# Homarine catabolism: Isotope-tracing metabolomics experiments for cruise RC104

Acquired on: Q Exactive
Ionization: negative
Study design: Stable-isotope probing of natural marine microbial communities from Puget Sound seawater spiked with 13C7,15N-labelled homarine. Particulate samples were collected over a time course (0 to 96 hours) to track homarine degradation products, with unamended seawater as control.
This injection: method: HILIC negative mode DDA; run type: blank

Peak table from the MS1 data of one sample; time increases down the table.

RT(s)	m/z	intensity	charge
931	107.0367	1.6e4	-
931	225.0886	1.4e4	-
931	216.0757	1.3e4	-
932	121.0282	3.0e4	-
934	250.9004	2.1e4	-
935	211.2793	4.8e4	-
935	61.1153	1.4e4	-
936	212.0185	3.9e4	-
936	92.0322	2.0e4	-
936	133.0589	1.8e4	-
936	272.8541	1.6e4	-
936	176.0821	1.2e4	-
936	107.9329	1.2e4	-
937	158.9335	8.6e4	-
937	174.9076	1.6e4	-
939	117.0908	1.4e4	-
940	212.0940	1.1e5	-
940	240.8703	2.0e4	-
940	394.7958	1.3e4	-
941	162.8924	2.0e4	-
941	238.8697	1.3e4	-
941	128.9668	1.3e4	-
941	159.8929	1.2e4	-
942	61.0004	8.8e4	-
942	190.9178	4.7e4	-
944	192.9092	9.4e4	-
944	61.1148	6.2e4	-
944	211.2791	3.9e4	-
944	76.9867	2.4e4	-
944	156.9383	2.2e4	-
944	104.0241	2.2e4	-
945	76.0027	1.6e4	-
945	137.0457	1.5e4	-
946	134.0348	1.1e5	-
946	130.0399	8.9e4	-
946	107.0431	8.4e4	-
946	171.0667	6.4e4	-
946	125.0344	4.6e4	-
946	65.9972	4.4e4	-
946	66.0084	3.8e4	-
946	116.0241	3.5e4	-
946	152.0454	2.8e4	-
946	224.9056	2.8e4	-
946	123.0187	2.6e4	-
946	191.0931	2.2e4	-
946	138.0297	2.1e4	-
946	115.0500	1.9e4	-
946	178.0612	1.9e4	-
946	135.0301	1.8e4	-
946	67.0288	1.7e4	-
946	193.0724	1.5e4	-
946	61.0035	1.5e4	-
946	151.0614	1.5e4	-
946	203.0930	1.4e4	-
947	105.0445	1.1e5	-
947	131.0351	8.9e4	-
947	157.0509	6.9e4	-
947	108.0190	5.5e4	-
947	93.0081	5.4e4	-
947	121.0395	4.7e4	-
947	90.0084	3.7e4	-
947	189.0774	3.2e4	-
947	202.0727	3.0e4	-
947	119.0238	2.9e4	-
947	112.0391	2.4e4	-
947	216.0883	2.0e4	-
947	158.0462	1.5e4	-
947	183.0667	1.4e4	-
947	270.8752	1.4e4	-
947	204.0882	1.4e4	-
947	200.0933	1.4e4	-
947	196.9351	1.2e4	-
947	61.0137	1.2e4	-
949	163.0615	9.6e4	1
949	118.0398	7.0e4	-
949	121.0282	2.7e4	-
949	89.0132	2.4e4	-
949	146.0236	2.4e4	-
949	173.0824	2.3e4	-
949	135.0552	2.3e4	-
949	184.0620	1.7e4	-
949	177.9325	1.5e4	-
949	142.0400	1.2e4	-
949	147.0301	1.2e4	-
950	61.0004	9.9e4	-
950	191.0566	1.5e4	-
951	164.0819	1.8e4	-
951	114.9004	1.4e4	-
951	179.0566	1.2e4	-
953	61.1150	5.3e4	-
953	175.0616	4.9e4	-
953	258.8815	4.6e4	-
953	149.0458	4.4e4	-
953	140.0454	2.0e4	-
953	97.9581	1.9e4	-
954	242.9039	3.6e4	-
954	292.8573	3.0e4	-
954	276.8797	2.7e4	-
954	157.0106	1.7e4	-
955	61.0164	2.7e4	-
955	194.9298	2.0e4	-
958	61.0008	8.6e4	-
958	61.1148	5.3e4	-
958	290.8931	1.7e4	-
959	61.0360	3.4e4	-
959	212.0188	2.3e4	-
959	282.8967	1.8e4	-
959	312.8600	1.5e4	-
962	61.0004	9.8e4	-
962	150.9583	2.2e4	-
963	95.9788	5.2e4	-
963	110.0234	2.2e4	-
964	107.0431	1.0e5	-
964	118.0398	9.3e4	-
964	171.0666	9.0e4	-
964	133.0507	8.9e4	-
964	121.0395	8.2e4	-
964	157.0509	7.6e4	-
964	93.0081	7.0e4	-
964	159.0666	6.7e4	-
964	108.0190	6.7e4	-
964	147.0665	6.1e4	-
964	125.0344	6.0e4	-
964	66.0084	6.0e4	-
964	90.0084	5.9e4	-
964	162.0663	5.7e4	-
964	186.0776	5.2e4	-
964	189.0773	4.5e4	-
964	149.0456	4.4e4	-
964	187.0617	4.3e4	-
964	65.9972	4.1e4	-
964	146.0712	4.1e4	-
964	160.0506	4.1e4	-
964	173.0460	4.0e4	-
964	133.0395	3.7e4	-
964	116.0241	3.7e4	-
964	161.0459	3.6e4	-
964	119.0238	3.6e4	-
964	110.0428	3.5e4	-
964	173.0823	3.4e4	-
964	98.0347	3.3e4	-
964	84.0190	3.2e4	-
964	166.0613	3.1e4	-
964	94.0285	3.1e4	-
964	190.0725	2.8e4	-
964	120.0190	2.7e4	-
964	161.0822	2.6e4	-
964	150.0298	2.6e4	-
964	198.0778	2.5e4	-
964	69.0081	2.4e4	-
964	139.0501	2.4e4	-
964	228.0884	2.2e4	-
964	160.0618	2.1e4	-
964	117.0194	2.0e4	-
964	93.0445	1.9e4	-
964	185.0824	1.9e4	-
964	193.0724	1.8e4	-
964	210.0776	1.7e4	-
964	156.0556	1.7e4	-
964	203.0930	1.7e4	-
964	115.0136	1.6e4	-
964	158.0713	1.5e4	-
964	200.0933	1.5e4	-
964	191.0931	1.4e4	-
964	162.0775	1.4e4	-
964	205.0726	1.4e4	-
964	138.9363	1.4e4	-
964	137.0457	1.2e4	-
966	121.0282	2.7e4	-
966	212.1239	1.5e4	-
966	125.8983	1.3e4	-
966	211.0664	1.2e4	-
967	157.0107	1.6e4	-
969	192.9092	7.1e4	-
969	125.8988	1.5e4	-
970	61.1149	6.6e4	-
970	199.1695	1.5e4	-
970	196.9311	1.4e4	-
970	61.0152	1.4e4	-
971	143.9145	4.3e4	-
971	154.0611	1.3e4	-
972	211.2790	4.3e4	-
972	271.8858	1.6e4	-
972	312.8606	1.5e4	-
972	358.8287	1.2e4	-
974	131.0351	6.8e4	-
974	212.0257	1.7e4	-
975	61.0038	1.3e4	-
976	61.0007	1.0e5	-
976	76.9900	4.7e4	-
976	121.0282	2.9e4	-
976	61.0139	1.6e4	-
978	388.8339	1.7e4	-
978	125.8983	1.4e4	-
978	138.9364	1.3e4	-
979	241.8947	1.4e4	-
979	95.9747	1.3e4	-
980	118.0034	1.6e4	-
980	277.8891	1.6e4	-
980	126.0296	1.4e4	-
982	131.0351	8.9e4	-
982	118.0398	7.7e4	-
982	102.0547	4.9e4	-
982	177.0773	3.8e4	-
982	119.0602	2.7e4	-
982	191.0566	1.9e4	-
982	183.0668	1.5e4	-
982	179.0565	1.4e4	-
982	158.0462	1.4e4	-
982	247.9115	1.4e4	-
982	225.0887	1.4e4	-
982	160.0618	1.3e4	-
982	312.9014	1.2e4	-
983	133.9839	1.7e4	-
983	137.0457	1.4e4	-
983	76.0027	1.3e4	-
983	157.0105	1.2e4	-
984	61.0004	9.5e4	-
984	211.9169	1.7e4	-
984	154.0863	1.4e4	-
985	78.9176	3.0e4	-
985	128.0340	2.2e4	-
985	94.0033	1.8e4	-
985	152.9825	1.5e4	-
987	182.9633	1.6e4	-
987	221.1539	1.4e4	-
988	324.8536	1.9e4	-
988	69.0081	1.6e4	-
988	146.0542	1.5e4	-
988	135.0665	1.5e4	-
988	139.9744	1.4e4	-
990	61.0003	8.5e4	-
990	211.2789	4.4e4	-
990	138.0297	2.4e4	-
990	205.0726	1.6e4	-
990	274.8807	1.4e4	-
990	262.8869	1.3e4	-
990	61.0037	1.3e4	-
991	61.1151	6.5e4	-
991	61.0364	1.7e4	-
991	235.9041	1.3e4	-
992	160.9532	1.7e4	-
992	172.9569	1.6e4	-
992	284.2674	1.6e4	-
994	98.9655	1.0e5	-
994	158.9553	1.7e4	-
995	96.9835	1.3e4	-
996	63.9912	1.4e4	-
998	67.0288	1.2e4	-
999	160.0617	2.0e4	-
999	108.0383	1.6e4	-
1000	210.0118	1.4e4	-
1000	125.8989	1.2e4	-
1001	131.0814	5.1e4	-
1001	205.0725	1.5e4	-
1001	157.0106	1.5e4	-
1001	191.0931	1.4e4	-
1001	235.9041	1.3e4	-
1002	130.0398	9.1e4	1
1002	144.0556	4.1e4	-
1002	61.0016	1.6e4	-
1002	217.0723	1.4e4	-
1002	106.9424	1.4e4	-
1002	117.0908	1.3e4	-
1004	121.0282	3.4e4	-
1004	221.1539	1.7e4	-
1004	292.8572	1.4e4	-
1005	165.0183	3.5e4	-
1005	90.9322	2.1e4	-
1005	173.9766	1.2e4	-
1007	209.0086	6.7e4	-
1007	338.8956	1.7e4	-
1007	160.9484	1.4e4	-
1008	143.9145	7.9e4	-
1009	184.0620	1.9e4	-
1010	212.1315	3.7e4	-
1010	274.8808	1.7e4	-
1010	154.9588	1.3e4	-
1010	169.0510	1.2e4	-
1012	171.0667	8.3e4	-
1012	146.0349	4.1e4	-
1012	135.0552	3.8e4	-
1012	198.0779	3.6e4	-
1012	139.0501	3.5e4	-
1012	202.0727	3.4e4	-
1012	119.0602	3.3e4	-
1012	201.0773	3.3e4	-
1012	174.0663	2.5e4	-
1012	134.8934	2.0e4	-
1012	115.0289	2.0e4	-
1012	135.0300	1.8e4	-
1012	117.0445	1.7e4	-
1012	104.0241	1.6e4	-
1012	158.0713	1.3e4	-
1012	200.0933	1.3e4	-
1012	61.0253	1.2e4	-
1013	199.1695	1.5e4	-
1013	96.9835	1.3e4	-
1013	157.0105	1.2e4	-
1014	61.1149	7.5e4	-
1014	211.2790	4.3e4	-
1014	206.1622	1.5e4	-
1017	109.0758	2.6e4	-
1017	194.9051	2.2e4	-
1017	288.8863	1.9e4	-
1018	99.9245	6.3e4	-
1018	61.0166	3.6e4	-
1018	157.0105	1.5e4	-
1018	284.2673	1.3e4	-
1020	125.8987	1.4e4	-
1021	61.1153	2.2e4	-
1021	92.9660	1.3e4	-
1022	114.9850	1.6e4	-
1023	61.0033	1.5e4	-
1025	212.0175	3.6e4	-
1025	174.9735	1.4e4	-
1025	211.0665	1.3e4	-
1026	61.0360	2.7e4	-
1026	238.9071	1.5e4	-
1027	141.0003	6.9e4	-
1027	212.1323	3.6e4	-
1027	182.9633	3.2e4	-
1027	174.9401	1.6e4	-
1028	117.9274	3.6e4	-
1028	283.8797	1.9e4	-
1028	158.0349	1.3e4	-
1030	188.9535	8.2e4	-
1030	211.2789	3.4e4	-
1030	166.9564	2.8e4	-
1030	61.0146	1.8e4	-
1030	198.9554	1.6e4	-
1031	172.9759	4.1e4	-
1031	114.9328	2.0e4	-
1031	61.0040	1.2e4	-
1033	93.0081	4.6e4	-
1033	119.0238	3.3e4	-
1033	184.0620	1.6e4	-
1033	174.0775	1.6e4	-
1033	151.0502	1.6e4	-
1034	118.0398	9.2e4	-
1034	175.0616	5.9e4	-
1034	189.0773	4.9e4	-
1034	149.0458	4.7e4	-
1034	144.0556	4.3e4	-
1034	146.0349	4.0e4	-
1034	186.0776	4.0e4	-
1034	187.0617	3.8e4	-
1034	161.0459	3.6e4	-
1034	198.0779	3.3e4	-
1034	116.0241	3.1e4	-
1034	172.0619	2.8e4	-
1034	61.0165	2.7e4	-
1034	139.0501	2.7e4	-
1034	174.0663	1.8e4	-
1034	185.0824	1.6e4	-
1034	142.0399	1.6e4	-
1034	160.0618	1.5e4	-
1034	196.0622	1.4e4	-
1034	149.0346	1.4e4	-
1034	179.0565	1.4e4	-
1034	228.0883	1.4e4	-
1034	203.0930	1.2e4	-
1035	94.0033	1.9e4	-
1035	137.0457	1.8e4	-
1036	121.0282	3.1e4	-
1038	227.9152	2.1e4	-
1038	125.8984	1.4e4	-
1039	190.9178	5.8e4	-
1039	255.9004	1.6e4	-
1040	190.9512	1.8e4	-
1040	288.8865	1.5e4	-
1040	157.0105	1.4e4	-
1040	189.9543	1.3e4	-
1042	61.0165	2.0e4	-
1042	203.9282	1.7e4	-
1042	184.9604	1.2e4	-
1043	126.0297	1.5e4	-
1044	211.2787	3.7e4	-
1044	286.8882	2.3e4	-
1044	61.0255	1.9e4	-
1044	382.8168	1.6e4	-
1044	61.0047	1.2e4	-
1046	61.9981	2.6e4	-
1046	107.0367	2.1e4	-
1046	76.9867	2.0e4	-
1046	97.0030	1.5e4	-
1046	158.0713	1.2e4	-
1047	108.0383	2.1e4	-
1047	179.0565	1.6e4	-
1047	344.8513	1.5e4	-
1048	312.9015	1.4e4	-
1048	347.8583	1.3e4	-
1050	214.0803	1.0e5	-
1050	133.0508	9.7e4	-
1050	157.0509	7.3e4	-
1050	90.0084	6.4e4	-
1050	184.0620	2.0e4	-
1050	185.0823	1.8e4	-
1050	200.0569	1.8e4	-
1050	115.0289	1.5e4	-
